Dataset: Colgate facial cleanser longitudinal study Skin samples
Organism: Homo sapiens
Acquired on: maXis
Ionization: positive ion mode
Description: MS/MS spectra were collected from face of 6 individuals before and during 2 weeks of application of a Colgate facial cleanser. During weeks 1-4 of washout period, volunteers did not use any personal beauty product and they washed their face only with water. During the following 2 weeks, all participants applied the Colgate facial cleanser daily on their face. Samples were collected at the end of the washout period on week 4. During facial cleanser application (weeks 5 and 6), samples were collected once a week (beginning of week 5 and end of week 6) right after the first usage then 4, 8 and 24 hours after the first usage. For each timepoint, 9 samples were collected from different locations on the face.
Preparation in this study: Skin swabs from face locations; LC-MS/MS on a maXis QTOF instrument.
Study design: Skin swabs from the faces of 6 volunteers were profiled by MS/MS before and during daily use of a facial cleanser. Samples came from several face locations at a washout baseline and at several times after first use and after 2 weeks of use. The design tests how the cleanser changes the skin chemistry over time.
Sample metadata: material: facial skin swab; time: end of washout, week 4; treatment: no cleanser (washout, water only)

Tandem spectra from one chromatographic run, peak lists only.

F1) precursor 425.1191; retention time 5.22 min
425.1214 100
395.0834 13
195.1333 10
410.1046 8
107.0820 7
212.1365 7
208.0107 7
279.1894 7
221.1221 6
351.2468 6
223.1275 6
127.0766 6
268.2592 6
259.1768 5
91.0516 5
353.2827 5
153.1228 5
406.2957 5
184.0728 5
241.2263 5
265.2016 5
423.2774 5
149.1341 5
249.1468 4
269.3054 4
250.1807 4
171.0987 4
251.1251 4

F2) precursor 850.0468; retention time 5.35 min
808.0001 100
850.0435 29
809.0063 23
675.9832 15
543.9604 5
676.9738 4

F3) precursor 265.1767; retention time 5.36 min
241.0906 100
249.2127 71
237.0733 69
153.0921 59
259.1225 59
249.1443 52
240.0434 49
208.1356 37

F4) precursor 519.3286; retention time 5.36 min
517.3007 100
248.9169 57
197.1207 49
317.2076 47
335.1910 47
419.2453 47
485.3374 43
517.3325 43
403.2368 42
446.2488 40
373.1458 39
473.2855 39
181.1241 38
101.0610 35
127.1104 35
151.0785 35
323.1991 34
269.1561 33
454.2991 33
179.1454 32
305.1802 32
442.2234 32
415.2564 32
175.1458 30
179.1056 30
125.0932 29
177.1091 29
342.2413 29

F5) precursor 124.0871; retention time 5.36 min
124.0847 100
123.0755 14
123.9680 11
123.1149 11
124.1172 4

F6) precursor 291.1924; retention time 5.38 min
291.1902 100
176.1049 26
171.0121 25
255.1259 22
181.1234 21
255.1912 21
211.2046 21
181.1573 19
161.1295 19
233.0720 19
243.1731 19
175.1099 15
243.0909 15
212.2001 15
273.2147 15
193.1985 14
238.0098 13
217.0881 13
224.1082 12
245.1881 12
289.1667 9
167.0362 7
245.9687 7
91.0486 6

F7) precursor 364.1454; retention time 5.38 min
345.2855 100
209.0823 78
296.2893 70
341.1276 68
205.0747 66
245.1123 63
185.1349 61
235.1398 61
185.1536 59
347.2691 59
316.1988 58
341.1740 57
203.1801 56
240.1418 52
246.1906 48
327.2157 48
329.2128 48
177.1133 47
325.1341 47
362.3109 46
229.1611 45
360.1546 45
346.2850 44
281.2407 43
325.1656 43
344.1784 42
359.1489 42
362.2708 42

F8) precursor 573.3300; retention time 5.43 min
337.1050 100
228.1331 40
536.3422 40
213.1120 33
105.0351 33
338.1095 31
555.3073 31
334.0892 31
233.0864 29
140.0851 27
385.2184 27
557.3378 27
95.0468 25
164.1167 24
571.3467 24
258.1958 23
149.0585 23
167.0672 22
537.3691 22
203.0713 21
307.1501 21
313.2697 21
386.2170 21
344.0723 20
169.1082 20
258.2840 20
201.1209 19
324.1135 19

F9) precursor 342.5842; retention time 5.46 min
105.0329 100
149.0590 68
283.0257 66
308.2950 20
238.9999 15
284.0255 9
106.0374 8
150.0595 7
281.0289 6
212.9821 6
285.0274 5
306.2780 5
265.0155 5
195.0089 4

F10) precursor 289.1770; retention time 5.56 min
289.1739 100
96.0844 12
193.1638 11
175.1093 10
139.0748 9
135.0738 8
253.2119 8
227.1608 7
236.2022 7
239.1151 6
287.0835 6
179.1442 4

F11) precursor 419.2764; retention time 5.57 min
419.2721 100
93.0691 16
397.1732 13
327.2231 12
215.1501 12
149.0640 11
199.1530 11
187.1099 10
314.2411 10
220.1401 9
246.1442 9
165.0931 9
389.0918 9
160.0422 9
355.2268 9
398.1783 9
269.1851 8
123.0407 8
86.0704 8
167.0555 8
181.0770 8
179.0169 7
170.1217 7
215.0184 7
262.1197 7
171.1222 7
198.0911 7
299.0237 7

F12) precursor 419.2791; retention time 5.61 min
417.3382 100
303.0703 14
227.1310 14
187.0976 13
99.0803 12
389.0735 12
228.1322 12
371.0661 12
297.1742 11
144.1020 11
404.0990 11
85.0261 11
277.1726 10
261.1459 10
381.1000 10
401.3173 10
239.1306 9
417.2513 9
135.1138 9
184.0758 9
284.1507 9
321.1591 9
261.1844 9
169.0863 8
181.0830 8
202.1308 8
238.0645 8
385.2418 8

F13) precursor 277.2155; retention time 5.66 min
277.2129 100
157.0886 27
107.0879 26
95.0857 24
147.1166 21
109.0993 20
110.1034 19
105.0729 17
135.1175 16
225.1641 16
177.1592 15
165.0514 15
259.1377 15
171.1144 14
91.0542 13
214.1288 13
163.1116 11
261.2100 10
215.1335 9
195.1434 8

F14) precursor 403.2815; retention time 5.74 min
403.2864 100
401.2829 41
189.1606 14
303.1625 13
132.0599 13
401.2228 12
109.0626 11
278.2103 11
167.1129 10
401.1211 10
231.1693 10
163.1098 10
109.1022 9
169.1200 9
209.0981 9
193.1541 8
261.2240 8
301.1743 8
386.2931 8
355.1297 8
309.1642 7
342.1886 7
185.0844 7
247.1936 7
308.1326 7
209.1326 6
327.2114 6
367.2253 6

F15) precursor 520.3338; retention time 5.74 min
184.0721 100
197.1171 49
241.2123 45
208.1068 42
121.1035 41
501.3409 41
314.2015 41
133.0907 40
518.3317 39
505.3645 38
517.3001 37
251.1359 36
258.1546 36
120.0553 34
162.0989 33
263.1702 32
125.0953 31
503.3304 31
109.0672 29
161.1210 28
273.2200 28
329.2020 28
466.3374 28
95.0870 27
265.1771 27
319.1766 27
420.1548 27
474.2546 27

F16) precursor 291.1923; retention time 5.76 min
291.1900 100
256.2476 24
127.0761 23
249.1456 22
190.1227 21
239.1125 20
252.0838 20
236.2147 19
247.1963 18
153.0075 17
229.0900 17
235.2041 15
289.1787 15
255.2277 13
209.0618 12
273.1760 9

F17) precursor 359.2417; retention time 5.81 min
357.2599 100
357.1508 66
171.1159 58
171.1417 57
135.0810 54
217.1440 52
359.2453 42
357.1974 38
320.2297 37
231.2068 37
301.0735 37
135.1225 34
174.0910 32
199.1318 31
315.2290 31
347.2174 31
305.2272 30
163.0769 30
312.2176 30
289.0766 29
253.1770 27
239.1843 27
313.2059 27
273.0927 26
298.0807 26
95.0485 25
139.1079 24
334.0916 24

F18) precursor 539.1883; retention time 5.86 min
539.1901 100
459.3302 17
460.3321 6
522.3425 3
537.3457 2
364.2849 2
347.1059 2
503.3303 2
150.0618 2
143.1030 2
195.1165 2
417.1579 2
331.1993 2
253.1751 2
141.0933 1
241.1669 1
108.0895 1
149.0951 1
163.1130 1
227.1675 1
131.0847 1
193.1283 1
293.1933 1
285.1913 1
523.3890 1
373.1983 1
267.1531 1
269.1435 1

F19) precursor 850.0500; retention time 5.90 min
807.9977 100
850.0590 37
675.9747 18
563.9651 8
187.0820 7
299.9199 7
808.9939 7
319.9321 6
248.9129 5
431.9508 5
291.1612 5
809.9972 5
399.1691 5
297.2515 5
572.3774 4
848.5228 4
847.4755 4

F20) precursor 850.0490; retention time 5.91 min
808.0017 100
850.0454 34
808.9990 20
675.9813 18
319.9334 10
635.9650 8
655.9736 8
359.9434 8
248.9177 7
245.9344 7
583.9712 6
399.1795 6
451.9568 5
563.9783 5
847.4398 5
230.9538 5
176.1021 4
232.9648 4
553.3442 4
693.9919 4
497.3293 4
829.5932 4
847.4905 4

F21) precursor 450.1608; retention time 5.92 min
427.1446 100
347.1865 85
409.1373 72
303.1599 38
432.2845 38
165.0025 35
428.1508 34
179.0009 33
230.0713 33
410.0981 32
240.1362 30
315.1985 30
165.0907 29
212.0654 28
151.0906 26
160.9913 26
193.1160 25
303.0358 25
412.3267 25
152.1237 24
283.1342 24
165.0421 23
208.1030 23
447.3117 23
411.1417 23
162.9854 21
166.0553 21
289.1394 20

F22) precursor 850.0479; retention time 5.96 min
808.0009 100
850.0417 32
809.0053 17
675.9785 12
563.9623 5
299.9216 5
373.2053 5
319.9371 5
184.0728 4
847.5215 4

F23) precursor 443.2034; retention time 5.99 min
443.2033 100
419.1757 15
437.1867 13
441.3226 11
141.0948 11
189.1115 10
364.3152 9
243.1871 8
198.1409 8
407.3166 8
160.0944 8
89.0585 8
363.3133 8
438.1953 8
133.0854 7
342.2198 7
281.2695 7
207.1742 7
339.2615 7
195.1429 6
291.1929 6
235.1698 6
130.0084 6
147.1166 6
155.1129 6
217.1622 6
165.1276 6
427.1032 6

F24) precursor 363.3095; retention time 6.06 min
195.1206 100
363.3055 96
133.0841 37
361.2307 33
317.0986 18
105.0676 16
227.0526 16
196.1289 15
233.0659 15
345.8059 14
97.0635 14
283.1545 14
139.1096 13
177.1094 13
141.0941 13
175.0691 12
222.1344 12
119.0862 12
347.2716 12
155.1102 11
239.1799 11
319.2908 11
347.2010 10
297.0839 9
201.1711 9
187.1459 9
232.0562 8
273.1122 8

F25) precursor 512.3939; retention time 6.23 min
512.3991 100
312.2894 98
255.2275 48
429.3088 40
165.0967 27
430.3204 24
300.6705 22
304.2166 21
413.2454 21
159.1172 19
431.2694 19
456.3505 18
125.0947 18
509.4619 18
124.1206 17
260.1431 16
229.1207 16
173.1401 16
247.1746 16
193.1643 15
295.1674 14
261.1790 14
353.1859 14
177.1638 14
209.1133 14
234.1927 14
271.2488 14
361.2726 13

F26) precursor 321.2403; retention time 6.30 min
321.2383 100
319.2274 36
235.0970 26
263.2396 21
175.1537 21
111.0806 20
258.1872 20
171.1350 17
240.1787 16
293.1593 16
171.1157 15
303.2295 15
80.9503 14
221.1571 14
275.2528 11
160.0365 11
319.1753 9
303.1895 9
173.1628 4

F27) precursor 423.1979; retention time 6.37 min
423.1942 100
227.1991 43
179.1055 24
101.0598 23
207.1212 23
324.2177 21
166.0891 21
277.2240 21
383.1973 21
213.1032 19
245.2229 19
111.0780 18
217.1842 18
361.1989 18
407.3272 17
273.0316 16
89.0572 16
407.2657 15
171.0797 15
337.2649 15
212.0844 14
178.1084 14
403.2853 14
239.1585 13
379.2920 13
277.2016 13
213.2176 12
391.1342 12

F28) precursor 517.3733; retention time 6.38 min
517.3696 100
515.3652 19
239.1477 4
241.1570 4
327.2522 3
169.0828 3
468.7950 3
514.3544 3
243.1344 3
185.1156 3
153.0928 3
141.0811 3
515.3228 3
249.1333 3
441.3447 3
368.3099 3
177.1640 3
328.2025 3
495.2945 3
496.0716 3
453.1772 2
102.0518 2
395.1293 2
427.3321 2
319.2330 2
472.1823 2
207.0846 2
275.1269 2

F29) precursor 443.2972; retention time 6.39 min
443.2985 100
441.3187 15
127.0686 9
261.2278 8
109.0703 8
251.0992 7
192.9809 7
303.0864 7
127.1136 7
393.2141 7
258.1483 7
113.9625 6
350.2881 6
99.0797 6
101.0450 6
211.1420 6
300.0435 6
161.9895 6
211.1687 6
211.9251 6
397.1680 6
327.1736 6
179.0073 6
248.2143 6
403.1964 6
269.0814 5
93.0663 5
176.1082 5

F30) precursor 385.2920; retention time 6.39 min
385.2928 100
293.2191 5
383.2083 5
266.1560 4
139.1124 4
165.1038 4
179.1444 4
322.2797 4
245.1726 4
149.1284 4
325.2422 4
207.1007 3
287.0987 3
291.1435 3
292.9615 3
383.1832 3
225.0200 3
174.9925 3
109.0981 3
191.0021 3
383.3327 3
277.2256 3
349.1479 3
360.2113 3
361.2379 3
239.2427 2
347.2076 2
315.1544 2

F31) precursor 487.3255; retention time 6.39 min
485.3350 100
485.2901 78
184.0702 56
151.1015 46
281.0877 39
469.3271 37
183.1052 36
109.0987 35
175.1095 35
189.0905 32
305.0263 30
355.2177 27
386.2417 27
213.1262 26
389.0688 26
484.3594 26
242.1745 25
183.1434 24
177.0898 24
405.1432 24
153.1151 23
295.2411 23
313.1389 23
319.2261 23
229.1396 22
300.2122 22
245.1487 21
485.7953 21

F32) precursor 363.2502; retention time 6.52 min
363.2461 100
281.2439 22
89.0574 10
111.0801 7
321.2340 7
299.1387 6
162.1043 6
279.1090 6
195.0067 5
285.1324 5
179.1093 5
344.2280 5
361.2369 5
229.2022 4
265.2528 4
97.0879 4
235.0821 4
251.0493 4
323.2462 4
277.1511 3
309.1117 3
167.1067 3
107.0718 3
215.1405 3
347.2726 3
361.1790 2
177.1200 2

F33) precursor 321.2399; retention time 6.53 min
321.2380 100
319.2237 10
305.2459 6
111.1149 5
299.1308 5
222.1619 5
243.2214 3
303.1621 3
232.1187 2
245.1205 2
229.0676 2
277.2174 2
281.1152 2
319.2890 2

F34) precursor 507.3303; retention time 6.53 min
507.3335 100
505.3040 16
221.1322 14
505.3666 10
93.0340 10
245.1196 10
191.1207 10
85.0999 10
205.2011 10
178.1138 9
222.1451 9
278.1520 9
228.1602 8
257.1998 8
224.0896 8
491.2670 8
181.1260 8
197.0807 7
490.3878 7
163.0793 7
169.0951 7
95.0852 7
467.3204 7
177.1139 6
381.2102 6
205.1526 6
209.1543 6
256.1833 6

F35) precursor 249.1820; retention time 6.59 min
249.1786 100
245.1074 47
107.0847 30
172.9895 17
121.0644 13
109.1012 8
244.9930 7

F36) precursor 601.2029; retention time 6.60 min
601.2031 100
233.0782 12
381.0945 11
479.1664 3
599.4211 2
234.0801 2
163.0775 2
599.3807 2
382.0928 2
321.2412 2
267.1555 2
249.1517 2
399.3093 2
598.4536 2
269.0179 2
261.1041 1
364.2466 1
416.2694 1
407.2933 1
307.2169 1
503.3265 1
480.1748 1
593.8785 1
415.2550 1
245.2265 1
307.1872 1
301.1500 1
539.3305 1

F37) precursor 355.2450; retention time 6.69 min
355.2462 100
324.3253 3
353.2279 1
100.0653 1
163.1528 1
155.1129 1
109.1016 1
324.2518 1
257.1388 1
262.2261 1
99.0407 1
230.1470 1
332.3057 1
297.2302 1
156.9775 1
299.2576 1
317.1747 1
272.1983 1
278.2888 1
261.2166 1

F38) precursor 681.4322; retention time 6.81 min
351.2492 100
352.2527 24
681.4330 20

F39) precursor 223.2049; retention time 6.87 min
223.2015 100
95.0856 18
155.1091 16
217.0733 15
205.1964 13
200.9757 13
109.0992 11
121.0979 9
120.1296 9
135.1165 9

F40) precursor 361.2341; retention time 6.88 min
361.2294 100
359.2263 71
201.9990 44
169.0867 40
195.1249 37
95.0872 35
164.0801 32
295.2210 32
97.0641 31
321.2394 31
316.2194 30
343.2629 30
136.0816 27
359.1123 27
279.2295 26
341.2074 25
315.2317 25
281.2473 23
303.2528 21
283.2595 19
344.2086 19
342.1923 18

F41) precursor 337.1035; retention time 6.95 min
337.1053 100
313.1397 10
235.0506 8
99.0450 7
320.2599 7
273.1854 7
293.2035 7
244.0473 6
162.0996 6
217.1492 6
335.2467 5
237.1818 5
321.1221 5
301.2539 4
335.1853 4
233.1832 4
279.2689 4
317.2370 4
275.1953 4
295.2238 4
314.1398 4
168.0273 3
259.2317 2
296.9583 2
293.1349 2
310.2059 2

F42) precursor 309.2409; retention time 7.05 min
277.2180 100
309.2383 75
278.2153 34
95.0842 23
179.1468 21
307.2615 16
259.2087 11
303.1801 11
231.2105 11
119.0911 10
153.0906 10
211.2033 9
261.2247 9
307.2245 9
107.0824 8
163.1176 7
128.1033 7
175.1441 7
217.0887 7
114.0980 6
263.2385 6
193.1255 6
180.1061 6
273.0836 6
99.0797 6
122.1101 6
125.0914 6
249.2222 6

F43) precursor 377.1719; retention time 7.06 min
377.1701 100
145.0248 8
195.1246 8
209.1193 6
239.2333 4
159.1151 4
187.1085 4
277.0828 4
257.2411 4
295.2520 4
133.0921 3
255.1415 3
349.2150 3
153.1242 3
197.1234 3
314.1551 3
313.1363 3
357.2626 3
210.1051 3
261.2184 3
289.1407 2
175.1429 2
359.2596 2
169.0140 2
189.1258 2
335.2549 2
240.1956 2
341.1448 2

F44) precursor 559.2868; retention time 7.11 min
559.2876 100
479.3883 24
256.2581 18
307.2659 11
233.0755 8
480.3999 7
439.3375 6
283.1770 6
89.0574 5
143.0910 5
123.1170 5
557.3688 5
347.2482 4
195.1366 4
524.3784 4
243.1226 4
233.1158 3
291.1645 3
225.1665 3
284.2621 3
277.1415 3
83.0460 3
497.4146 3
234.0769 3
480.3260 3
81.0713 3
214.1438 3
221.1543 3

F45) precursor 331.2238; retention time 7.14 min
313.2698 100
239.2386 62
331.2204 40
95.0836 33
257.2461 32
240.2378 30
314.2742 20
123.1155 16
221.2330 12
329.3000 12
276.2617 11
95.0529 11
124.1169 9
137.1283 9
216.0626 9
173.0173 9
329.1541 9
109.1019 8
196.9578 8
219.1446 8
310.0880 8
287.1564 7
141.0949 7
126.1369 7
263.0309 7
269.0636 6
227.1760 6
295.1837 5

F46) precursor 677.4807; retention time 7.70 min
309.2774 100
675.4728 73
675.4081 58
365.1371 35
347.2505 32
123.1171 29
675.3465 29
249.1200 29
149.0939 27
674.4678 26
269.1365 25
310.2981 25
437.2260 23
348.2599 23
159.1142 21
487.2652 21
417.2154 20
451.2810 20
155.1039 20
196.1033 18
124.0442 17
321.2056 17
231.1369 17
438.2145 17
436.3496 16
558.3785 16
254.0318 16
547.3690 16

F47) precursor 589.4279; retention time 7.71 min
510.4370 100
587.4094 79
309.2764 48
249.1577 39
413.3743 39
279.2401 34
587.3624 30
279.1614 28
511.4321 28
223.1363 28
334.1463 28
515.3785 28
287.1783 26
317.1893 25
208.1027 24
313.3067 23
359.2597 23
95.0810 23
587.3188 22
203.1322 22
244.0941 22
235.1289 22
259.2090 22
330.2216 21
500.4763 21
534.3179 21
527.4388 21
411.3821 20

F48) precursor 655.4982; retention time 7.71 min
653.4423 100
309.2785 87
217.2079 73
199.2028 71
197.0994 70
119.0851 66
639.4605 60
319.1830 59
332.2226 56
159.0712 53
577.4094 53
173.1164 52
259.2354 52
345.2155 52
139.0777 52
147.0796 52
228.1293 52
300.2953 51
250.1818 50
315.2176 50
327.1417 50
440.3313 50
238.1277 48
397.2191 48
597.3372 48
467.3448 47
362.2402 46
483.4956 46

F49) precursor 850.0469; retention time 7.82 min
807.9993 100
850.0507 47
675.9828 13
847.5624 12
809.0005 10
249.8983 6
471.9492 6
693.9913 5
543.9593 5
563.9650 5
175.1340 4
107.0896 4

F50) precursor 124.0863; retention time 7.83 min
124.0859 100
123.9628 17
124.0539 3

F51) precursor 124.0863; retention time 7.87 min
124.0873 100
123.9638 14
123.0932 8
123.1197 4
124.1225 3
124.0353 1
124.1625 1
